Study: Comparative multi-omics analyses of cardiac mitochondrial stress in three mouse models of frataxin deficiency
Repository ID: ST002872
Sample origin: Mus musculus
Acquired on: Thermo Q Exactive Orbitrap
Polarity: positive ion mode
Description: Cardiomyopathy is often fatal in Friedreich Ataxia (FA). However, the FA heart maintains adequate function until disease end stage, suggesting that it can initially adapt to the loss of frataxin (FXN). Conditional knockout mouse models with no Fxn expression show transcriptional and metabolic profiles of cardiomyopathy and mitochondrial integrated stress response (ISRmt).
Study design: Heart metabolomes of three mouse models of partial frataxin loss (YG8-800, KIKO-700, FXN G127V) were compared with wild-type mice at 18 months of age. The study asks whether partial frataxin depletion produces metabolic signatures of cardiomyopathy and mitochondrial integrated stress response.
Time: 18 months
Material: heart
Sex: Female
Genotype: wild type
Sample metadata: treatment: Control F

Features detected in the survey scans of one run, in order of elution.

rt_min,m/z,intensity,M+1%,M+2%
10.30,110.071,4.1e5,-,-
10.30,157.074,1.9e5,-,-
10.30,248.126,1.4e5,-,-
10.30,194.085,1.2e5,-,-
10.30,120.056,1.1e5,-,-
10.30,166.052,1.0e5,-,-
10.30,122.086,9.4e4,-,-
10.30,230.140,9.3e4,-,-
10.30,92.016,8.8e4,-,-
10.30,152.057,8.6e4,-,-
10.30,322.107,8.3e4,-,-
10.30,186.185,8.3e4,-,-
10.30,208.075,7.9e4,-,-
10.30,166.098,7.3e4,-,-
10.30,185.165,7.1e4,-,-
10.30,355.110,6.9e4,-,-
10.30,358.197,6.9e4,-,-
10.30,163.116,6.0e4,-,-
10.30,107.070,5.8e4,-,-
10.30,239.139,5.7e4,-,-
10.30,140.071,5.6e4,-,-
10.30,166.055,5.5e4,-,-
10.30,163.071,4.9e4,-,-
10.30,309.227,4.6e4,-,-
10.32,773.077,4.2e5,-,-
10.32,485.071,3.4e5,-,-
10.32,610.086,2.3e5,-,-
10.32,185.056,2.0e5,-,-
10.32,465.099,2.0e5,-,-
10.32,162.076,1.5e5,-,-
10.32,189.123,1.2e5,-,-
10.32,775.074,1.2e5,-,-
10.32,392.288,1.1e5,-,-
10.32,507.121,1.1e5,-,-
10.32,194.102,9.1e4,-,-
10.32,348.070,9.1e4,-,-
10.32,304.175,7.4e4,-,-
10.32,180.066,5.7e4,-,-
10.32,159.100,4.8e4,-,-
10.32,183.113,3.9e4,-,-
10.32,178.123,3.7e4,-,-
10.34,235.042,3.7e5,-,-
10.34,124.087,3.7e5,-,-
10.34,229.155,2.0e5,-,-
10.34,144.102,1.4e5,-,-
10.34,126.066,1.3e5,-,-
10.34,249.110,1.2e5,-,-
10.34,144.982,1.1e5,-,-
10.34,172.097,1.1e5,-,-
10.34,151.087,1.1e5,-,-
10.34,186.034,9.8e4,-,-
10.34,117.102,8.7e4,-,-
10.34,127.050,8.5e4,-,-
10.34,159.157,7.3e4,-,-
10.34,122.060,7.1e4,-,-
10.34,150.077,6.3e4,-,-
10.34,832.240,6.1e4,-,-
10.34,163.087,5.2e4,-,-
10.34,191.081,5.1e4,-,-
10.34,84.057,5.0e4,-,-
10.36,230.186,1.6e5,-,-
10.36,149.071,1.4e5,-,-
10.36,227.061,1.2e5,-,-
10.36,155.081,1.1e5,-,-
10.36,184.097,9.9e4,-,-
10.36,169.079,9.2e4,-,-
10.36,161.071,9.1e4,-,-
10.36,131.118,8.9e4,-,-
10.36,190.050,8.7e4,-,-
10.36,163.075,8.5e4,-,-
10.36,119.061,8.3e4,-,-
10.36,140.034,7.6e4,-,-
10.36,170.092,7.1e4,-,-
10.36,215.158,7.1e4,-,-
10.36,198.124,6.6e4,-,-
10.38,413.998,3.1e5,-,-
10.38,230.045,2.5e5,-,-
10.38,142.087,1.4e5,-,-
10.38,131.163,1.2e5,-,-
10.38,190.108,1.1e5,-,-
10.38,239.128,1.0e5,-,-
10.38,259.093,9.5e4,-,-
10.38,160.097,8.9e4,-,-
10.38,252.144,8.4e4,-,-
10.40,80.964,3.1e5,-,-
10.40,349.118,2.0e5,-,-
10.40,270.010,1.8e5,-,-
10.40,884.623,1.3e5,-,-
10.40,394.079,1.1e5,-,-
10.40,689.588,9.8e4,-,-
10.40,688.588,9.7e4,-,-
10.40,219.098,9.4e4,-,-
10.42,391.284,4.1e5,-,-
10.42,126.034,3.2e5,-,-
10.42,372.319,3.1e5,-,-
10.42,126.058,2.5e5,-,-
10.42,287.048,2.0e5,-,-
10.42,345.078,1.5e5,-,-
10.42,171.095,1.5e5,-,-
10.42,705.615,1.2e5,-,-
10.43,697.102,4.0e5,-,-
10.43,168.048,3.2e5,-,-
10.43,116.143,2.9e5,-,-
10.43,822.116,2.6e5,-,-
10.43,189.030,2.2e5,-,-
10.43,124.059,1.6e5,-,-
10.43,89.115,1.4e5,-,-
10.43,761.221,6.1e4,-,-
10.45,330.010,3.8e5,-,-
10.45,698.101,3.3e5,-,-
10.45,830.630,2.8e5,57,-
10.45,215.066,2.3e5,-,-
10.45,447.347,2.0e5,-,-
10.45,135.055,1.7e5,-,-
10.47,80.964,4.3e5,-,-
10.47,398.033,4.0e5,-,-
10.47,645.104,2.5e5,-,-
10.47,128.013,2.2e5,-,-
10.47,144.048,1.9e5,-,-
10.47,193.144,1.9e5,-,-
10.47,139.050,1.8e5,-,-
10.47,648.064,1.2e5,-,-
10.47,759.609,6.8e4,-,-
10.49,523.049,4.0e5,-,-
10.49,190.119,2.2e5,-,-
10.49,260.135,1.8e5,-,-
10.49,755.089,1.7e5,-,-
10.49,380.043,9.3e4,-,-
10.51,239.081,2.7e5,-,-
10.51,630.074,2.6e5,-,-
10.51,395.074,2.4e5,-,-
10.51,505.058,2.2e5,-,-
10.51,251.019,2.2e5,-,-
10.51,152.071,2.1e5,-,-
10.51,233.113,2.1e5,-,-
10.51,144.046,2.0e5,-,-
10.51,697.602,1.2e5,-,-
10.51,255.028,9.5e4,-,-
10.53,130.022,2.3e5,-,-
10.53,112.039,2.1e5,-,-
10.53,110.060,2.0e5,-,-
10.53,685.203,1.0e5,-,-
10.53,279.159,6.3e4,-,-
10.55,167.043,4.0e5,-,-
10.55,149.038,3.9e5,-,-
10.55,86.060,3.3e5,-,-
10.55,114.070,2.8e5,-,-
10.55,543.175,2.8e5,-,-
10.55,138.066,2.3e5,-,-
10.55,122.096,1.9e5,-,-
10.55,398.021,1.3e5,-,-
10.55,71.902,9.1e4,-,-
10.57,166.086,3.0e5,-,-
10.57,668.190,1.9e5,-,-
10.57,644.110,1.6e5,-,-
10.57,147.510,1.5e5,-,-
10.59,125.992,2.8e5,-,-
10.59,100.050,1.9e5,-,-
10.59,290.135,1.0e5,-,-
10.59,85.052,8.2e4,-,-
10.61,130.057,3.2e5,-,-
10.61,174.128,2.1e5,-,-
10.61,179.064,1.7e5,-,-
10.61,959.672,1.6e5,-,-
10.61,99.055,1.5e5,-,-
10.61,273.018,1.3e5,-,-
10.61,112.076,9.5e4,-,-
10.63,87.044,4.4e5,-,-
10.63,86.060,4.0e5,-,-
10.63,114.071,2.1e5,-,-
10.63,147.125,1.4e5,-,-
10.63,228.232,1.4e5,-,-
10.63,120.056,1.3e5,-,-
10.63,392.288,1.2e5,-,-
10.63,241.227,1.2e5,-,-
10.65,310.114,2.1e5,-,-
10.65,310.038,1.6e5,-,-
10.65,274.092,1.3e5,-,-
10.65,389.345,1.2e5,-,-
10.65,131.163,1.1e5,-,-
10.65,793.204,9.9e4,-,-
10.65,420.332,9.1e4,-,-
10.65,118.065,8.6e4,-,-
10.67,329.005,2.4e5,-,-
10.67,168.123,2.3e5,-,-
10.67,810.133,1.9e5,-,-
10.67,195.031,1.7e5,-,-
10.67,139.050,1.6e5,-,-
10.67,213.142,1.6e5,-,-
10.67,397.124,1.1e5,-,-
10.67,185.165,1.0e5,-,-
10.67,358.197,8.5e4,-,-
10.69,114.070,2.1e5,-,-
10.69,153.066,1.7e5,-,-
10.69,140.002,1.6e5,-,-
10.69,114.062,1.4e5,-,-
10.69,169.097,1.2e5,-,-
10.69,164.071,1.0e5,-,-
10.69,166.097,9.9e4,-,-
10.69,186.185,9.9e4,-,-
10.69,574.095,8.7e4,-,-
10.69,267.076,7.9e4,-,-
10.69,123.078,7.5e4,-,-
10.69,119.060,6.5e4,-,-
10.69,91.058,6.2e4,-,-
10.71,154.134,4.5e5,-,-
10.71,773.077,2.1e5,-,-
10.71,544.103,8.8e4,-,-
10.71,333.177,8.5e4,-,-
10.71,225.072,7.7e4,-,-
10.71,142.123,7.7e4,-,-
10.71,536.166,7.5e4,-,-
10.71,435.053,6.6e4,-,-
10.71,794.131,5.0e4,-,-
10.73,129.066,4.4e5,-,-
10.73,169.058,3.4e5,-,-
10.73,146.166,2.9e5,-,-
10.73,201.054,2.6e5,-,-
10.73,73.788,1.3e5,-,-
10.73,180.045,1.3e5,-,-
10.73,508.105,1.0e5,-,-
10.73,127.050,9.4e4,-,-
10.73,279.093,9.1e4,-,-
10.73,166.051,7.5e4,-,-
10.73,82.048,6.8e4,-,-
10.73,208.075,6.2e4,-,-
10.75,914.146,3.8e5,35,-
10.75,206.078,3.7e5,-,-
10.75,204.123,3.3e5,-,-
10.75,160.133,1.8e5,-,-
10.75,114.063,1.6e5,-,-
10.75,106.086,1.1e5,-,-
10.75,225.054,9.7e4,-,-
10.75,291.155,8.7e4,-,-
10.75,223.058,8.2e4,-,-
10.75,146.060,6.2e4,-,-
10.75,362.166,6.1e4,-,-
10.75,153.102,6.1e4,-,-
10.75,165.113,5.9e4,-,-
10.75,595.168,5.2e4,-,-
10.75,180.102,5.1e4,-,-
10.75,156.066,4.8e4,-,-
10.75,217.107,4.8e4,-,-
10.77,291.119,2.8e5,-,-
10.77,170.058,2.7e5,-,-
10.77,342.139,2.6e5,-,-
10.77,104.107,1.9e5,-,-
10.77,229.155,1.7e5,-,-
10.77,358.164,1.6e5,-,-
10.77,247.129,1.4e5,-,-
10.77,122.076,9.5e4,-,-
10.77,258.076,8.7e4,-,-
10.77,318.130,8.4e4,-,-
10.77,219.098,8.3e4,-,-
10.77,345.139,8.2e4,-,-
10.77,164.128,7.9e4,-,-
10.77,164.143,6.8e4,-,-
10.79,187.071,2.5e5,-,-
10.79,304.096,2.0e5,-,-
10.79,811.112,1.9e5,-,-
10.79,382.172,1.7e5,-,-
10.79,273.108,1.4e5,-,-
10.79,288.119,1.2e5,-,-
10.79,304.150,1.0e5,-,-
10.79,109.076,9.0e4,-,-
10.79,212.083,8.7e4,-,-
10.79,387.198,8.3e4,-,-
10.79,936.126,7.5e4,-,-
10.79,854.158,7.3e4,-,-
10.79,333.086,7.0e4,-,-
10.79,332.074,6.9e4,-,-
10.79,172.116,6.7e4,-,-
10.79,163.087,6.1e4,-,-
10.81,349.117,2.9e5,-,-
10.81,114.062,1.4e5,-,-
10.81,132.071,1.3e5,-,-
10.81,367.121,1.1e5,-,-
10.81,123.051,8.1e4,-,-
10.81,154.017,7.5e4,-,-
10.81,150.058,7.3e4,-,-
10.81,761.221,6.5e4,-,-
10.81,154.061,6.2e4,-,-
10.81,316.115,5.6e4,-,-
10.81,153.077,5.3e4,-,-
10.81,248.035,4.9e4,-,-
10.81,182.093,4.9e4,-,-
10.83,116.034,3.6e5,-,-
10.83,230.096,2.2e5,-,-
10.83,368.157,8.4e4,-,-
10.83,74.024,7.4e4,-,-
10.83,124.052,7.2e4,-,-
10.83,199.108,6.2e4,-,-
10.83,220.040,6.0e4,-,-
10.83,140.071,6.0e4,-,-
10.85,73.788,4.4e5,-,-
10.85,233.113,3.7e5,-,-
10.85,73.901,2.3e5,-,-
10.85,157.061,1.0e5,-,-
10.85,298.087,1.0e5,-,-
10.85,233.059,9.8e4,-,-
10.85,737.614,9.7e4,62,-
10.85,724.083,8.9e4,-,-
10.85,227.102,8.6e4,-,-
10.85,134.058,7.8e4,-,-
10.85,194.102,7.3e4,-,-
10.85,351.535,6.6e4,-,-
10.85,178.123,6.5e4,-,-
10.85,166.027,5.5e4,-,-
10.85,702.066,4.8e4,-,-
10.85,228.123,4.2e4,-,-
10.87,87.055,4.0e5,-,-
10.87,190.107,3.2e5,-,-
10.87,204.134,2.0e5,-,-
10.87,210.088,1.5e5,-,-
10.87,246.156,1.3e5,-,-
10.87,524.058,1.2e5,-,-
10.87,164.082,1.2e5,-,-
10.87,245.113,1.0e5,-,-
10.87,252.144,9.8e4,-,-
10.87,155.043,8.4e4,-,-
10.87,235.051,7.5e4,-,-
10.87,77.036,7.5e4,-,-
10.87,401.215,7.0e4,-,-
10.87,270.148,6.9e4,-,-
10.87,364.117,6.6e4,-,-
10.87,201.124,5.9e4,-,-
10.89,276.066,4.2e5,-,-
10.89,266.123,3.4e5,-,-
10.89,124.087,3.1e5,-,-
10.89,231.098,2.9e5,-,-
10.89,163.071,2.2e5,-,-
10.89,675.102,1.6e5,72,-
10.89,428.037,1.6e5,-,-
10.89,239.139,1.3e5,-,-
10.89,329.193,1.3e5,-,-
10.89,170.092,1.2e5,-,-
10.89,683.091,1.1e5,82,-
10.89,371.551,1.1e5,-,-
10.89,338.156,9.6e4,-,-
10.89,180.087,9.5e4,-,-
10.89,409.154,7.8e4,-,-
10.89,112.087,6.6e4,-,-
10.89,174.113,5.5e4,-,-
10.89,621.043,5.2e4,-,-
10.89,113.035,4.8e4,-,-
10.89,209.092,4.8e4,-,-
10.89,170.081,4.7e4,-,-
10.91,148.061,4.2e5,-,-
10.91,150.076,2.8e5,-,-
10.91,76.041,2.5e5,-,-
10.91,320.091,1.6e5,-,-
10.91,879.172,1.6e5,38,-
10.91,200.068,1.3e5,-,-
10.91,157.074,9.2e4,-,-
10.91,302.135,9.2e4,-,-
10.91,195.088,8.4e4,-,-
10.91,123.060,8.0e4,-,-
10.91,213.094,7.1e4,-,-
10.91,181.097,6.1e4,-,-
10.91,228.111,5.8e4,-,-
10.91,200.059,5.8e4,-,-
10.91,144.139,5.1e4,-,-
10.91,181.108,4.6e4,-,-
10.91,173.092,4.5e4,-,-
10.91,122.087,4.4e4,-,-
10.93,269.115,4.1e5,28,-
10.93,238.045,3.3e5,-,-
10.93,198.053,2.0e5,-,-
10.93,122.077,1.2e5,-,-
10.93,172.097,1.2e5,-,-
10.93,175.119,1.1e5,-,-
10.93,186.088,9.5e4,-,-
10.93,365.105,9.2e4,-,-
10.93,119.060,8.1e4,-,-
10.93,329.148,7.4e4,-,-
10.93,346.161,7.4e4,-,-
10.93,241.155,6.8e4,-,-
10.93,427.151,6.5e4,-,-
10.93,301.187,4.9e4,-,-
10.95,272.172,2.4e5,-,-
10.95,333.169,2.0e5,-,-
10.95,359.192,1.9e5,-,-
10.95,323.145,1.8e5,-,-
10.95,469.071,1.5e5,-,-
10.95,128.143,1.4e5,-,-
10.95,117.102,8.9e4,-,-
10.95,431.119,8.8e4,-,-
10.95,160.097,7.7e4,-,-
10.95,277.201,6.6e4,-,-
10.95,483.175,4.2e4,-,-
10.95,178.072,4.1e4,-,-
10.95,133.076,3.5e4,-,-
10.97,250.093,1.9e5,-,-
10.97,637.136,1.3e5,-,-
10.97,315.239,1.2e5,-,-
10.97,198.011,1.2e5,-,-
10.97,175.108,9.9e4,-,-
10.97,688.113,9.3e4,-,-
10.97,359.156,8.4e4,-,-
10.97,237.054,7.8e4,-,-
